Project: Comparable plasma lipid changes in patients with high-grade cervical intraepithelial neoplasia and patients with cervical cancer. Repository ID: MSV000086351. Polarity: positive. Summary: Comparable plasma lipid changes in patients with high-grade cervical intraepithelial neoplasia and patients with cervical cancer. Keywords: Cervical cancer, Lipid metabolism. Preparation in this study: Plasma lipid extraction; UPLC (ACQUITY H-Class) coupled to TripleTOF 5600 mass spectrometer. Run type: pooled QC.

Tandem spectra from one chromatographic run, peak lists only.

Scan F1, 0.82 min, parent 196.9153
```text
152.9276,18;
152.9311,14;
155.0755,14;
155.0808,14;
196.9142,100;
196.9181,77
```

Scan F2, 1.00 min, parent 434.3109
```text
59.0633,5;
146.0698,5;
212.0938,5;
286.1503,5;
307.2075,5;
314.1856,5;
328.2336,5;
335.2926,5;
351.1937,5;
357.1524,5;
368.2192,5;
374.9299,5;
390.8537,5;
434.3116,100
```

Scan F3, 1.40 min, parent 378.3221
```text
73.0654,8;
145.1164,12;
145.1198,40;
145.1266,16;
217.1770,16;
217.1853,12;
289.2338,20;
361.2835,16;
361.2969,32;
361.3023,20;
378.3235,100
```

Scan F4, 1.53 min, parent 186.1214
```text
101.1082,34;
101.1110,29;
127.0795,23;
127.0827,34;
127.0859,57;
127.0970,23;
144.9211,34;
157.9726,29;
186.1181,100;
186.1239,94
```

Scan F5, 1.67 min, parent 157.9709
```text
81.9649,4;
97.9928,6;
98.9743,62;
98.9771,100;
99.0235,4;
99.1064,2;
140.0037,6;
157.9708,9
```

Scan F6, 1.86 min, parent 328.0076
```text
174.9921,32;
175.9991,32;
251.9913,32;
252.0025,48;
283.1723,32;
311.2566,64;
328.0102,100
```

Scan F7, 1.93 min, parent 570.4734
```text
221.1363,10;
265.1560,10;
371.2172,20;
439.3598,10;
448.1637,10;
466.9276,10;
469.7529,10;
482.0539,10;
495.4034,10;
508.7696,10;
553.4266,30;
568.6904,20;
570.4675,100;
570.4742,80
```

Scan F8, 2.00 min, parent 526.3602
```text
327.2151,33;
468.2939,67;
468.3000,84;
468.3091,100;
468.3152,84;
468.3275,67;
509.3598,33;
509.3981,33;
509.4172,51;
526.3615,51
```

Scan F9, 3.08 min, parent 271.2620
```text
57.0727,5;
59.0645,5;
84.0799,10;
148.8559,5;
155.1000,5;
167.1827,5;
170.0982,5;
171.1132,5;
179.1452,5;
195.1120,5;
271.2603,100
```

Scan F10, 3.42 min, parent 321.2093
```text
57.0790,5;
71.0684,5;
214.9984,5;
216.9835,5;
237.1034,5;
238.1380,5;
244.1606,10;
321.2086,100;
321.2136,90
```

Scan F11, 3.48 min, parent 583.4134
```text
365.2552,7;
479.2445,7;
523.2215,7;
539.7549,4;
563.3760,4;
565.3867,11;
565.3934,7;
565.4001,14;
565.4135,11;
583.4075,100;
583.4144,52;
583.4211,81
```

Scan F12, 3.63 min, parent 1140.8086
```text
86.9094,3;
1137.2773,3;
1138.8550,3;
1139.2555,3;
1140.7964,84;
1140.8059,98;
1140.8203,100
```
